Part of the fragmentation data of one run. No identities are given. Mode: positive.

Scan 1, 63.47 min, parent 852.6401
{"data": [[184.0729, 100], [425.3984, 11], [711.6266, 12]]}

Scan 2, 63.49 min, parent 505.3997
{"data": [[108.1420, 60], [252.9531, 10], [280.0891, 13], [283.0168, 46], [318.8645, 40], [325.2641, 51], [376.6880, 57], [383.3012, 33], [393.2969, 100], [431.2921, 15], [446.3495, 54], [457.2329, 47], [462.3762, 34], [469.3919, 39], [472.7107, 15], [487.4828, 46], [496.3749, 49]]}

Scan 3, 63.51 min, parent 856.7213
{"data": [[183.9930, 36], [474.3783, 7], [478.4201, 9], [481.2303, 6], [490.5221, 8], [492.3214, 13], [545.3131, 8], [572.0863, 7], [597.4060, 7], [604.6487, 7], [661.4954, 7], [668.2307, 7], [670.3201, 7], [673.5104, 15], [715.6877, 17], [733.5726, 12], [769.5507, 9], [771.6912, 20], [796.8534, 9], [797.6597, 53], [799.0483, 12], [813.6771, 100], [819.8705, 9], [837.9336, 15], [838.6069, 100], [839.3151, 22], [840.2844, 8], [847.2579, 15]]}

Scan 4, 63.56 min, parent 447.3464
{"data": [[141.0795, 54], [149.1453, 4], [289.0882, 100], [307.2369, 22], [429.3650, 9], [439.0408, 4]]}

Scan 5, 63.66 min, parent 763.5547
{"data": [[183.9963, 100], [184.9690, 16], [186.0569, 4], [578.5956, 10], [617.6824, 16], [621.7703, 3], [622.7219, 12], [639.6876, 27], [664.6171, 4], [665.5173, 32], [745.4380, 8], [746.5413, 3]]}

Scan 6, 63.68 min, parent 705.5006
{"data": [[184.0732, 26], [327.0779, 32], [453.2186, 74], [579.3594, 100], [705.5007, 71]]}

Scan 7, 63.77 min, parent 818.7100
{"data": [[184.0731, 100], [185.0768, 26], [186.0775, 16]]}

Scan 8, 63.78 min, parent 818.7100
{"data": [[184.0148, 100], [185.0631, 31], [186.0775, 17], [633.6769, 10], [720.6526, 5], [759.6608, 40], [800.8223, 29], [801.6477, 4]]}

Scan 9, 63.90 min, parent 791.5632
{"data": [[184.0426, 27], [185.1497, 9], [579.6490, 3], [606.6459, 100], [607.7991, 5], [650.8266, 7], [667.7041, 8], [693.5984, 5], [731.5793, 4], [732.7188, 5], [748.6362, 7], [761.6539, 12], [773.8228, 6], [774.7043, 6]]}

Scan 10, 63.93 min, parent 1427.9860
{"data": [[573.4945, 19], [574.4069, 14], [576.4229, 22], [601.8220, 22], [706.5939, 23], [801.1943, 23], [817.6323, 15], [826.8163, 17], [849.7638, 16], [852.4584, 13], [1027.7535, 21], [1089.8674, 28], [1093.8844, 13], [1226.2551, 18], [1240.9495, 23], [1281.4084, 15], [1295.6678, 14], [1305.2258, 13], [1354.3369, 13], [1367.9658, 34], [1369.5377, 40], [1384.2010, 37], [1391.5430, 17], [1393.1724, 17], [1401.5134, 25], [1402.6780, 100], [1405.5457, 14], [1409.8799, 62]]}

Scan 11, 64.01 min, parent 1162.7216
{"data": [[390.1888, 69], [549.3723, 41], [573.4534, 35], [616.4021, 31], [640.0768, 37], [641.3779, 74], [643.4010, 45], [816.0039, 38], [854.3717, 72], [866.5004, 73], [879.6991, 78], [881.7505, 31], [887.9047, 79], [918.5327, 37], [935.8971, 33], [937.6838, 43], [948.0198, 33], [957.7153, 88], [1001.8890, 62], [1025.8655, 40], [1068.7759, 31], [1103.8409, 64], [1119.8029, 33], [1121.7650, 40], [1124.9965, 36], [1127.1459, 51], [1128.6904, 33], [1145.6100, 100]]}

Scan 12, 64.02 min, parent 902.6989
{"data": [[184.0097, 100], [492.5208, 10], [493.5049, 8], [504.4285, 4], [507.5712, 3], [567.2874, 3], [588.6162, 3], [592.6359, 7], [707.9161, 5], [719.7628, 9], [737.6761, 3], [761.8600, 6], [815.6984, 3], [826.1863, 4], [840.4272, 4], [842.6566, 19], [843.8158, 23], [844.7877, 4], [858.6461, 4], [859.7935, 12], [866.6581, 5], [884.1354, 10], [884.9805, 24], [885.8750, 8]]}

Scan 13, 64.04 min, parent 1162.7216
{"data": [[531.2491, 8], [538.4380, 19], [563.5477, 7], [585.5358, 8], [587.5765, 7], [599.3573, 8], [603.5325, 7], [639.6537, 15], [666.5230, 8], [780.7832, 9], [815.8903, 10], [838.1519, 13], [906.6461, 8], [983.4088, 9], [1018.9613, 11], [1022.7147, 21], [1048.2859, 17], [1076.8044, 11], [1102.5582, 15], [1104.8475, 14], [1118.5680, 10], [1119.3672, 9], [1123.4861, 15], [1128.9801, 9], [1132.5938, 9], [1141.4578, 8], [1144.8727, 100], [1145.8099, 19]]}

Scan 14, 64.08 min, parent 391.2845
{"data": [[71.1031, 8], [148.9858, 78], [159.0328, 4], [167.0870, 14], [228.1996, 3], [260.2489, 3], [261.2169, 24], [263.1778, 3], [267.2643, 4], [279.1022, 100], [317.3455, 5], [345.3585, 4], [373.4399, 15], [374.3106, 5]]}

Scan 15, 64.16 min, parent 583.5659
{"data": [[168.9472, 15], [256.2673, 23], [274.0663, 10], [285.3052, 10], [309.3039, 13], [329.1691, 9], [355.3632, 22], [429.2883, 39], [442.7797, 12], [445.4667, 11], [459.1367, 19], [475.1908, 16], [491.2882, 17], [497.4187, 34], [527.1737, 28], [538.3169, 35], [539.3569, 16], [542.1904, 22], [565.5110, 100], [566.9907, 24], [571.3076, 10], [574.1931, 18], [574.8889, 43], [578.0522, 12]]}

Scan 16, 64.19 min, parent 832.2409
{"data": [[149.0447, 39], [167.0553, 10], [184.0730, 14], [221.0840, 45], [225.0424, 22], [239.0947, 22], [281.0507, 34], [285.0092, 30], [299.0612, 49], [341.0173, 16], [344.9761, 12], [355.0696, 100], [359.0280, 29], [400.9836, 9], [415.0365, 21], [418.9954, 6], [429.0890, 5]]}

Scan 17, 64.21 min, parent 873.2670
{"data": [[124.9994, 5], [184.0729, 100], [199.9594, 5], [207.9673, 7], [245.1415, 5], [274.9683, 13], [334.2746, 5], [386.7801, 5], [427.3351, 4], [434.3500, 7], [457.8546, 5], [605.5448, 8], [614.5088, 5], [644.1879, 6], [652.5136, 5], [664.6229, 5], [814.5863, 7]]}

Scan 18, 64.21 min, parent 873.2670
{"data": [[184.0043, 19], [309.3397, 6], [455.4683, 4], [464.4359, 8], [465.3714, 12], [490.5414, 5], [491.3406, 7], [492.4841, 50], [493.4862, 15], [494.4443, 5], [575.6042, 6], [599.5312, 66], [603.5677, 7], [631.5608, 5], [675.7891, 5], [687.6467, 6], [688.7072, 12], [690.5784, 7], [775.5120, 4], [790.6814, 33], [791.6683, 16], [799.6621, 5], [813.6324, 100], [814.7084, 88], [815.5818, 4], [829.6714, 13], [854.8943, 18], [855.7916, 8]]}

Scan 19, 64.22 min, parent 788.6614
{"data": [[184.1125, 62], [280.1044, 4], [459.2362, 5], [460.3979, 11], [461.2505, 22], [462.2033, 100], [463.1700, 14], [468.3831, 6], [504.3306, 6], [548.5221, 5], [550.4630, 4], [704.5707, 10], [770.7855, 3]]}

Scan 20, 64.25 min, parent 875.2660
{"data": [[423.3117, 3], [461.5453, 4], [488.4725, 4], [492.5891, 13], [534.3699, 4], [566.6592, 4], [601.6780, 5], [690.7545, 4], [691.6722, 8], [705.7377, 5], [733.7350, 43], [734.7950, 28], [787.4695, 7], [788.7175, 4], [789.6888, 4], [815.6140, 100], [816.6642, 55], [818.8483, 5], [831.6998, 47], [832.7648, 22], [856.6819, 15]]}

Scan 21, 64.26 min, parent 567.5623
{"data": [[113.0712, 18], [127.1079, 65], [141.1272, 44], [142.1828, 35], [155.1242, 67], [156.1095, 43], [165.1134, 26], [169.0889, 23], [170.2103, 67], [171.2020, 16], [183.2275, 100], [197.1713, 38], [198.1795, 35], [199.1379, 47], [211.2447, 16], [235.2269, 16], [239.2672, 35], [240.2389, 50], [254.3052, 66], [258.0785, 23], [282.3374, 51], [291.2938, 90], [292.3026, 75], [297.2612, 55], [298.2221, 73], [299.3011, 34], [311.2651, 50], [537.7561, 16]]}

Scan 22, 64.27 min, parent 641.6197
{"data": [[165.1146, 10], [192.1627, 7], [215.0923, 13], [226.1512, 12], [247.9130, 23], [284.2851, 10], [296.0768, 6], [297.3176, 16], [325.2319, 8], [369.4375, 15], [371.4459, 15], [434.1523, 15], [445.7211, 21], [455.7078, 11], [458.3457, 14], [501.2298, 13], [505.4056, 9], [512.4352, 8], [531.6879, 17], [547.1809, 12], [552.6428, 44], [582.4451, 10], [583.7785, 21], [609.4479, 11], [613.8068, 14], [623.7311, 100], [624.5737, 20], [632.8706, 41]]}

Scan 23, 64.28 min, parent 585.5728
{"data": [[251.2256, 9], [265.1326, 7], [283.1762, 9], [297.3310, 5], [334.4041, 9], [371.2375, 15], [372.2891, 4], [379.3391, 6], [381.2743, 15], [383.3549, 6], [413.7646, 4], [453.3666, 4], [455.0960, 7], [463.5313, 13], [491.3758, 10], [503.4502, 8], [506.1945, 6], [523.8019, 11], [530.6553, 10], [531.3840, 4], [535.5265, 10], [542.1492, 11], [543.3595, 19], [566.7066, 13], [567.4747, 100], [568.3466, 52], [577.7986, 13], [582.7903, 11]]}

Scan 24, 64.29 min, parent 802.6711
{"data": [[184.1311, 100], [185.0390, 26], [186.1406, 4], [433.2650, 10], [473.5148, 14], [546.7921, 11], [555.5406, 4], [574.6494, 7], [577.5352, 5], [585.4935, 4], [596.6100, 23], [657.8490, 14], [660.7412, 7], [685.5708, 4], [692.6038, 6], [703.5125, 7], [714.4294, 15], [724.9783, 9], [747.5013, 29], [755.1902, 16], [766.8225, 7], [775.2072, 4], [784.9899, 24], [789.3342, 14]]}

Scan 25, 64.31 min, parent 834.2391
{"data": [[149.0447, 81], [151.0405, 10], [167.0542, 15], [184.0736, 23], [221.0841, 82], [222.0832, 14], [225.0427, 36], [227.0392, 9], [239.0951, 33], [281.0506, 48], [282.0495, 15], [285.0089, 43], [286.0099, 14], [287.0067, 14], [299.0610, 70], [300.0618, 18], [301.0580, 27], [343.0162, 9], [344.9754, 13], [346.9731, 10], [355.0697, 100], [356.0707, 50], [357.0667, 79], [359.0284, 28], [361.0256, 21], [415.0342, 26], [416.0403, 16], [417.0356, 13]]}

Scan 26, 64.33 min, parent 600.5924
{"data": [[123.1247, 9], [159.1932, 16], [161.1198, 30], [163.1375, 9], [175.1863, 17], [181.1746, 14], [191.1696, 11], [214.2123, 20], [249.1768, 13], [250.2530, 20], [264.3297, 88], [265.2699, 100], [278.3463, 11], [319.2940, 54], [320.1305, 20], [321.2920, 25], [378.4390, 30], [482.2921, 17], [525.2767, 30], [526.4994, 29], [527.7021, 55], [540.2614, 12], [544.5429, 31], [545.5897, 25], [565.3645, 28], [579.4643, 31], [582.4239, 14], [583.7075, 20]]}

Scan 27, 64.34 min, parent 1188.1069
{"data": [[373.3092, 10], [600.5015, 11], [641.7019, 17], [642.7869, 20], [727.4224, 10], [760.5524, 11], [814.5806, 12], [837.8081, 15], [838.4144, 12], [861.6052, 13], [872.6353, 17], [877.5415, 14], [888.2938, 15], [904.8394, 11], [1005.6267, 17], [1041.5243, 23], [1100.0815, 15], [1112.0808, 15], [1117.1713, 10], [1125.4346, 26], [1126.7107, 11], [1127.9871, 27], [1129.2408, 15], [1142.4121, 10], [1169.2722, 14], [1170.0730, 100], [1171.6178, 17], [1188.1113, 76]]}

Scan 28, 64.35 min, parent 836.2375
{"data": [[281.1687, 3], [283.0303, 4], [355.0423, 4], [356.1417, 8], [357.0760, 17], [358.0197, 6], [359.1556, 4], [474.4085, 6], [505.2536, 4], [652.7879, 8], [653.6844, 11], [710.5565, 3], [711.5082, 4], [776.6055, 100], [777.6222, 66], [792.7117, 12], [817.6896, 5], [818.9464, 3]]}

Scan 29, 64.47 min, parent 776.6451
{"data": [[184.0641, 100], [185.0511, 14], [186.0635, 5], [491.5276, 4], [593.6609, 7], [652.8806, 13], [758.9813, 6]]}

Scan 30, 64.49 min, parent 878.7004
{"data": [[183.9632, 100], [592.6482, 4], [694.7106, 7], [695.6389, 30], [709.5386, 8], [710.5153, 4], [737.6757, 24], [755.5918, 5], [818.8579, 5], [819.6936, 96], [835.7003, 5], [836.5016, 3], [860.4998, 16], [869.3571, 4]]}

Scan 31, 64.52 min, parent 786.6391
{"data": [[184.0444, 26], [364.3142, 17], [392.3265, 100], [395.3553, 32], [420.3271, 9], [423.4211, 7], [448.4196, 4], [474.4055, 13], [768.7402, 37]]}

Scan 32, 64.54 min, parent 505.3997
{"data": [[125.0125, 89], [164.8570, 34], [253.0365, 28], [281.0057, 27], [365.4370, 21], [412.9745, 9], [420.1724, 68], [445.5104, 60], [447.3674, 47], [484.1284, 92], [487.5219, 65], [489.8303, 100]]}

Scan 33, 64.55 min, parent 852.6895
{"data": [[184.0813, 91], [405.2986, 5], [502.4325, 10], [532.3972, 7], [541.3745, 4], [584.5286, 5], [595.4681, 6], [645.5941, 30], [646.7003, 5], [661.6833, 12], [667.7285, 5], [669.6298, 9], [672.7196, 16], [676.1097, 10], [711.8206, 8], [730.4691, 7], [756.7209, 5], [765.4926, 12], [789.2295, 6], [792.7224, 11], [793.7227, 100], [794.6810, 12], [797.5325, 11], [809.7643, 18], [822.7550, 5], [832.4897, 6], [835.0088, 14], [843.3479, 12]]}

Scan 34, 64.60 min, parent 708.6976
{"data": [[327.2522, 5], [357.3495, 3], [472.3741, 6], [477.7064, 6], [483.3679, 10], [505.6762, 3], [551.6436, 5], [563.7584, 20], [581.5313, 16], [585.0320, 3], [585.7190, 9], [590.0071, 4], [626.3473, 14], [650.4332, 9], [653.4863, 16], [677.9332, 6], [690.5293, 4], [691.7046, 4], [693.4235, 100]]}

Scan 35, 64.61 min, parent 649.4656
{"data": [[183.9840, 7], [233.1158, 8], [330.0500, 11], [365.2505, 4], [386.1856, 10], [405.4158, 6], [441.5062, 4], [442.2996, 59], [443.3088, 100], [444.3944, 97], [445.3917, 19], [480.3653, 14], [491.6707, 4], [530.5140, 4], [537.4437, 10], [561.1085, 5], [590.8470, 5], [592.3630, 12], [593.3937, 17], [594.5616, 33], [603.2162, 3], [635.9977, 7]]}

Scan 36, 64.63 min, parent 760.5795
{"data": [[184.0194, 100], [364.3088, 9], [369.4199, 8], [392.2860, 31], [420.4023, 4], [448.4396, 7], [463.4104, 4], [599.6397, 6], [619.6455, 20], [742.6967, 9], [743.6409, 12]]}

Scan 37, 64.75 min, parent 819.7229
{"data": [[184.0014, 100], [184.9925, 28], [186.0918, 12], [634.5822, 5], [678.7418, 4], [709.4928, 11], [721.6393, 8], [759.7753, 4], [760.6074, 13], [801.7491, 21]]}

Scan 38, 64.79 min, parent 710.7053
{"data": [[311.2919, 27], [423.3807, 7], [424.4908, 8], [439.3472, 13], [511.2570, 8], [564.6406, 19], [565.6559, 38], [586.6741, 8], [591.7422, 11], [609.4598, 7], [612.6028, 9], [625.8861, 7], [649.6437, 9], [650.5614, 15], [651.6998, 11], [652.7419, 22], [659.3230, 8], [665.5315, 12], [666.6151, 12], [667.4991, 15], [669.3187, 26], [675.4185, 11], [678.6401, 10], [692.5883, 100], [693.6575, 71], [694.3622, 8], [695.4407, 18], [701.8661, 13]]}

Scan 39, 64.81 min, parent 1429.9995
{"data": [[373.3939, 79], [551.6562, 60], [576.6457, 61], [602.7095, 42], [604.6273, 72], [778.4307, 43], [843.7916, 45], [846.6342, 50], [848.9995, 49], [852.2695, 100], [853.0906, 43], [860.8168, 76], [966.2661, 81], [972.0641, 47], [1073.0273, 61], [1144.6188, 55], [1242.1030, 66], [1294.6636, 50], [1326.1531, 53], [1351.0396, 80], [1357.0917, 90], [1372.0197, 63], [1387.4607, 73], [1399.9783, 77], [1411.4296, 93], [1412.1564, 74], [1413.2964, 96], [1419.9296, 75]]}

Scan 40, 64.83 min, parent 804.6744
{"data": [[183.9323, 100], [184.9846, 27], [186.0644, 9], [680.5770, 6], [709.5554, 12], [786.6771, 11], [787.7208, 4]]}

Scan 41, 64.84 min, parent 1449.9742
{"data": [[573.5463, 6], [575.5487, 29], [601.5487, 33], [603.5972, 7], [831.5321, 3], [847.5306, 17], [848.9375, 4], [849.5546, 80], [857.4998, 4], [875.5353, 100], [877.5521, 18]]}

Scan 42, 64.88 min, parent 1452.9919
{"data": [[557.1747, 5], [574.6320, 8], [575.6613, 17], [576.6475, 18], [577.5571, 20], [578.6353, 16], [579.7334, 8], [601.6620, 7], [602.6140, 25], [603.5688, 40], [604.6292, 15], [606.8965, 6], [833.5670, 5], [848.6111, 14], [849.5255, 50], [850.7072, 97], [851.6145, 100], [852.5725, 67], [853.6105, 22], [860.5948, 9], [875.6754, 19], [876.6816, 33], [877.5853, 88], [878.5996, 81], [879.7313, 69], [880.6533, 20], [881.8085, 15], [1433.8242, 7]]}

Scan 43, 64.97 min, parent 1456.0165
{"data": [[601.7136, 50], [603.3250, 68], [606.7842, 47], [770.6553, 42], [823.5117, 46], [850.5577, 61], [852.3213, 97], [853.5459, 68], [854.5795, 52], [860.7288, 44], [877.6388, 58], [878.4778, 51], [879.5695, 46], [1095.6187, 57], [1108.9161, 55], [1109.9886, 70], [1116.7261, 75], [1212.2571, 70], [1268.4689, 69], [1322.9954, 57], [1329.4369, 79], [1362.5115, 80], [1364.0031, 70], [1395.9347, 82], [1405.8391, 91], [1424.0015, 62], [1435.6083, 58], [1437.6987, 100]]}

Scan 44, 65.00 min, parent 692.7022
{"data": [[184.0246, 100], [309.3826, 6], [505.6532, 5], [577.6394, 6], [593.8760, 4], [632.4380, 5], [633.6323, 5], [634.6543, 8], [647.5511, 3], [657.6745, 9], [674.6500, 38], [675.5773, 30]]}

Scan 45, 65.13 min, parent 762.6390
{"data": [[184.0650, 15], [184.9457, 1], [207.9139, 2], [224.0392, 1], [338.7764, 2], [479.1847, 1], [497.0485, 2], [505.2927, 1], [506.2656, 3], [509.4868, 2], [559.4633, 1], [563.4790, 2], [565.7945, 1], [578.6489, 1], [580.4741, 2], [594.3134, 2], [621.6317, 2], [639.8053, 2], [662.6309, 2], [666.2877, 1], [702.5190, 3], [726.8064, 1], [732.3969, 2], [735.7583, 2], [741.6793, 1], [744.0839, 2], [744.7340, 2], [762.6365, 100]]}

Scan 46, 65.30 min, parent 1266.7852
{"data": [[629.5222, 18], [641.5263, 14], [773.8496, 20], [775.8661, 19], [822.7488, 15], [900.7606, 16], [931.5792, 15], [951.8186, 19], [960.4484, 18], [996.8604, 14], [1080.7667, 32], [1083.9893, 23], [1093.1422, 15], [1117.4055, 14], [1179.1753, 20], [1182.6713, 19], [1187.7487, 19], [1191.6614, 18], [1207.7362, 15], [1211.8398, 24], [1214.2739, 16], [1215.6101, 70], [1223.6606, 41], [1236.1104, 15], [1240.9086, 21], [1249.5970, 100], [1250.4111, 24], [1257.9994, 18]]}

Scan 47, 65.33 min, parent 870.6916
{"data": [[183.9961, 100], [487.5950, 18], [492.4585, 48], [503.2162, 22], [531.8850, 23], [543.2784, 19], [546.1798, 44], [587.4424, 28], [588.5299, 55], [590.6932, 17], [613.4811, 25], [614.5966, 60], [670.0336, 28], [711.4977, 22], [729.7025, 20], [740.7484, 20], [747.7217, 24], [753.2673, 39], [796.5076, 22], [808.8899, 19], [810.5100, 18], [811.9886, 60], [827.7402, 63], [842.2296, 57], [852.3767, 97], [852.9845, 75], [853.6434, 17], [855.4053, 21]]}

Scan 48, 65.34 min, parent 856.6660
{"data": [[184.0641, 19], [245.0893, 12], [422.4639, 6], [506.3065, 9], [527.7632, 7], [542.3317, 5], [544.2241, 10], [558.8872, 8], [573.0565, 4], [599.4636, 25], [600.5815, 17], [602.1527, 5], [627.2223, 8], [629.5836, 5], [660.4738, 6], [715.8835, 22], [729.8545, 5], [733.5553, 12], [740.9875, 12], [771.6877, 10], [783.3597, 4], [793.8335, 4], [796.7585, 22], [797.6777, 18], [813.6669, 4], [838.4609, 100], [839.5387, 14], [847.1921, 17]]}

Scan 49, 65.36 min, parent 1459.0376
{"data": [[593.8250, 27], [849.6680, 27], [857.6837, 31], [865.5336, 25], [880.3311, 49], [881.4664, 23], [969.8489, 35], [1018.6149, 22], [1143.1742, 31], [1173.2118, 35], [1177.0676, 57], [1251.8363, 28], [1272.1388, 22], [1321.8519, 33], [1374.0529, 25], [1395.1794, 46], [1397.9811, 67], [1399.2289, 54], [1401.6420, 23], [1413.5510, 25], [1416.3566, 27], [1423.1317, 36], [1426.7118, 28], [1428.5686, 35], [1440.2037, 55], [1441.3060, 100], [1443.5862, 41], [1450.8320, 29]]}

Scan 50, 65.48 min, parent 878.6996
{"data": [[184.0305, 100], [695.6656, 4], [737.8329, 17], [818.8840, 6], [819.7615, 22], [835.7861, 24], [860.8367, 4]]}

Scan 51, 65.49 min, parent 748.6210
{"data": [[183.9949, 100], [185.0537, 16], [436.5249, 4], [510.4343, 8], [625.6685, 4], [649.7019, 3], [667.3828, 3], [730.7799, 4]]}

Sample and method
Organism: Homo sapiens
Instrument: LTQ Orbitrap Velos
Study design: Human Calu-3 lung cells were infected with pandemic H1N1 influenza virus (Cal04) or mock-infected, and lipids were profiled over a time course. Five biological replicates per condition and time point were collected.
This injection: time: 48 h; extract: MPLEx chloroform/methanol, organic phase (lipids); method: lipidomics LC-MS/MS, positive mode, C18 column, LTQ Orbitrap Velos; material: cultured lung cells, lipid extract; treatment: pandemic H1N1 influenza virus (Cal04); strain: Calu-3
Project: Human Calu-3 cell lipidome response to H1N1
